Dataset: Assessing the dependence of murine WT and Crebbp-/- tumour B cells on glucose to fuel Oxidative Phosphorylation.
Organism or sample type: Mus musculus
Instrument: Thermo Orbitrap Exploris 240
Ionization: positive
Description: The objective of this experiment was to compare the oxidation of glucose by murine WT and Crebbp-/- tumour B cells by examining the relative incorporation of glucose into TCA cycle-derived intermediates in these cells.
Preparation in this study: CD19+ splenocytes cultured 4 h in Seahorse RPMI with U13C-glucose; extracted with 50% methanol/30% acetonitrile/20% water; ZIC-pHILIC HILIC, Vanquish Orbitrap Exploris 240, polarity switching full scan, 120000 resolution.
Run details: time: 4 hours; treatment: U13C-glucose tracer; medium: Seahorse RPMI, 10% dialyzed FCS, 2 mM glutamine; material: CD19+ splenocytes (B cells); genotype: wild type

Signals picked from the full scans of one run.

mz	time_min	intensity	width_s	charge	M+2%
239.201	5.77	5.3e4	67	-	-
405.191	5.77	5.3e4	36	-	-
492.187	5.77	4.8e4	43	-	-
253.180	5.77	4.5e4	15	-	-
438.258	5.77	4.3e4	8	-	-
425.179	5.79	2.3e5	217	-	-
505.222	5.79	1.4e5	17	-	-
113.090	5.79	1.2e5	137	-	-
615.262	5.79	6.8e4	20	-	-
326.160	5.79	6.0e4	77	-	-
267.174	5.79	5.7e4	36	-	-
433.217	5.79	5.5e4	7	-	-
173.092	5.79	5.3e4	20	-	-
375.171	5.79	4.8e4	14	-	-
318.170	5.79	4.8e4	16	-	-
419.185	5.79	4.7e4	4	-	-
516.414	5.79	4.4e4	6	-	-
126.139	5.80	3.8e5	10	1	-
364.268	5.80	3.4e5	11	1	-
195.088	5.80	2.2e5	17	-	-
422.185	5.80	1.4e5	15	-	-
506.205	5.80	1.2e5	7	-	-
416.028	5.80	1.1e5	111	-	-
126.156	5.80	9.6e4	11	-	-
170.100	5.80	9.3e4	11	-	-
167.163	5.80	8.3e4	12	-	-
340.123	5.80	8.0e4	50	-	-
126.143	5.80	7.4e4	11	-	-
330.239	5.80	6.4e4	8	-	-
290.072	5.80	6.4e4	33	-	-
249.123	5.80	5.7e4	70	-	-
172.110	5.80	5.5e4	30	-	-
524.216	5.80	5.4e4	13	-	-
209.128	5.80	5.0e4	59	-	-
741.306	5.80	4.9e4	10	-	-
384.213	5.80	4.6e4	46	-	-
251.054	5.80	4.4e4	88	-	-
175.123	5.82	8.9e5	12	1	-
337.224	5.82	7.6e5	13	1	-
126.140	5.82	4.2e5	6	-	-
446.169	5.82	1.9e5	84	-	-
126.141	5.82	1.8e5	7	-	-
438.179	5.82	1.5e5	7	-	-
365.252	5.82	1.2e5	12	-	-
396.169	5.82	9.6e4	12	-	-
80.133	5.82	8.4e4	7	-	-
329.280	5.82	6.4e4	48	-	-
336.613	5.82	5.6e4	30	-	-
513.326	5.82	5.3e4	11	-	-
226.993	5.82	5.3e4	31	-	-
187.097	5.82	5.1e4	39	-	-
81.128	5.82	4.8e4	8	-	-
190.107	5.83	4.7e5	17	-	-
627.116	5.83	1.3e5	80	-	-
340.619	5.83	6.6e4	19	-	-
293.633	5.83	6.4e4	10	-	-
137.115	5.83	4.9e4	7	-	-
229.118	5.83	4.8e4	47	-	-
392.288	5.83	4.7e4	18	-	-
113.084	5.83	4.3e4	14	-	-
212.089	5.85	6.7e5	18	-	-
126.133	5.85	3.1e5	6	-	-
578.274	5.85	1.7e5	58	-	-
182.085	5.85	1.6e5	6	-	-
204.114	5.85	1.1e5	17	-	-
198.124	5.85	8.4e4	84	-	-
616.177	5.85	6.1e4	34	-	-
452.395	5.85	4.8e4	27	-	-
212.090	5.86	6.2e5	17	-	-
410.185	5.86	7.0e4	15	-	-
195.123	5.86	6.2e4	28	-	-
243.134	5.86	5.2e4	46	-	-
434.168	5.86	4.8e4	11	-	-
338.342	5.88	4.9e4	14	-	-
240.109	5.90	1.9e5	8	-	-
194.102	5.90	1.6e5	22	-	-
109.076	5.90	9.0e4	41	-	-
147.076	5.90	5.9e4	13	-	-
191.111	5.90	5.0e4	87	-	-
186.124	5.91	5.8e5	7	-	-
281.150	5.91	5.9e4	44	-	-
551.210	5.91	5.5e4	10	-	-
265.166	5.91	4.7e4	49	-	-
342.202	5.93	4.7e4	9	-	-
190.107	5.94	4.9e5	23	-	-
467.147	5.94	6.9e4	15	-	-
256.059	5.94	6.8e4	12	-	-
657.256	5.94	6.1e4	76	-	-
192.159	5.94	5.8e4	71	-	-
214.127	5.94	4.8e4	126	-	-
579.278	5.97	6.0e4	41	-	-
286.238	5.97	6.0e4	31	-	-
257.165	5.97	4.9e4	24	-	-
212.033	5.99	6.7e4	17	-	-
487.284	5.99	4.3e4	19	-	-
339.621	6.00	2.8e5	87	-	-
166.975	6.00	5.5e4	12	-	-
430.597	6.00	4.8e4	29	-	-
117.076	6.00	4.7e4	5	-	-
70.065	6.02	6.2e5	5	-	-
327.008	6.02	1.1e5	12	-	-
116.053	6.02	6.0e4	11	-	-
250.144	6.02	5.0e4	11	-	-
266.233	6.02	4.4e4	30	-	-
309.148	6.05	1.0e5	15	-	-
385.197	6.05	8.4e4	71	-	-
291.069	6.05	6.9e4	24	-	-
328.156	6.05	4.9e4	19	-	-
114.066	6.05	4.5e4	22	-	-
70.065	6.07	9.0e5	5	1	-
118.086	6.07	6.8e5	9	-	-
498.281	6.07	2.1e5	11	1	-
117.068	6.07	1.7e5	8	-	-
214.107	6.07	5.4e4	18	-	-
406.203	6.07	4.6e4	29	-	-
122.097	6.08	4.8e5	21	-	-
119.081	6.08	7.2e4	10	-	-
371.123	6.08	4.8e4	5	-	-
162.076	6.08	4.5e4	38	-	-
150.128	6.10	3.2e5	6	-	-
354.202	6.10	8.5e4	10	-	-
194.048	6.10	7.0e4	10	-	-
237.185	6.10	5.2e4	10	-	-
613.183	6.10	4.8e4	6	-	-
420.332	6.10	4.7e4	9	-	-
116.066	6.11	8.1e4	11	-	-
116.064	6.11	6.5e4	7	-	-
116.076	6.11	6.4e4	7	-	-
154.086	6.13	4.5e4	17	-	-
80.948	6.13	4.5e4	20	-	-
285.181	6.13	4.5e4	26	-	-
116.073	6.14	3.9e5	9	-	-
213.123	6.14	2.6e5	304	-	-
116.074	6.14	1.8e5	7	-	-
634.271	6.14	4.4e4	22	-	-
118.086	6.16	1.0e6	20	-	-
186.124	6.16	6.9e5	24	-	-
204.123	6.16	4.1e5	4	-	-
424.187	6.16	3.3e5	218	-	-
276.196	6.16	2.9e5	225	1	-
282.120	6.16	2.6e5	12	-	-
160.097	6.16	2.2e5	41	-	-
447.161	6.16	1.1e5	58	-	-
97.991	6.16	9.3e4	30	-	-
401.195	6.16	9.0e4	60	-	-
328.202	6.16	7.2e4	21	-	-
130.159	6.16	6.8e4	22	-	-
505.121	6.16	6.1e4	11	-	-
92.071	6.16	5.8e4	23	-	-
139.018	6.16	5.7e4	85	-	-
149.023	6.16	5.6e4	203	-	-
123.040	6.16	5.5e4	51	-	-
283.263	6.16	5.4e4	12	-	-
284.295	6.16	4.8e4	22	-	-
297.279	6.16	4.6e4	7	-	-
474.144	6.18	5.2e4	11	-	-
339.170	6.19	9.9e4	5	-	-
150.128	6.21	3.8e5	172	-	-
503.124	6.21	1.6e5	11	-	-
323.175	6.21	1.2e5	8	-	-
146.081	6.21	1.0e5	10	-	-
294.033	6.21	9.8e4	13	-	-
430.597	6.21	5.1e4	6	-	-
368.600	6.21	5.1e4	8	-	-
258.206	6.21	4.3e4	20	-	-
292.036	6.22	2.8e5	13	-	-
434.039	6.22	1.4e5	133	-	-
349.994	6.22	7.9e4	12	-	-
212.138	6.24	9.0e4	28	-	-
229.122	6.25	1.2e5	7	-	-
343.006	6.25	7.2e4	9	-	-
182.081	6.27	3.0e5	4	-	-
335.128	6.27	8.7e4	8	-	-
337.125	6.27	5.1e4	9	-	-
869.155	6.27	4.9e4	6	-	-
338.342	6.27	4.7e4	13	-	-
175.123	6.30	7.3e5	35	-	-
181.999	6.30	4.6e4	12	-	-
256.166	6.30	4.6e4	38	-	-
193.095	6.31	1.5e5	13	-	-
79.230	6.31	8.3e4	7	-	-
715.545	6.31	4.5e4	7	-	-
85.076	6.35	4.3e5	4	-	-
103.087	6.35	3.7e5	4	-	-
98.071	6.35	3.2e5	4	-	-
113.107	6.35	4.7e4	10	-	-
165.055	6.36	1.7e5	7	-	-
212.080	6.36	1.1e5	10	-	-
136.076	6.36	6.1e4	15	-	-
313.983	6.36	6.1e4	16	-	-
229.155	6.36	5.6e4	19	-	-
212.099	6.39	8.1e5	7	-	-
212.105	6.39	1.8e5	5	-	-
333.169	6.39	1.7e5	10	-	-
79.230	6.39	1.6e5	5	-	-
870.080	6.39	6.2e4	19	-	-
198.128	6.39	4.7e4	47	-	-
79.008	6.41	1.5e5	7	-	-
162.115	6.41	5.8e4	8	-	-
354.036	6.41	4.3e4	15	-	-
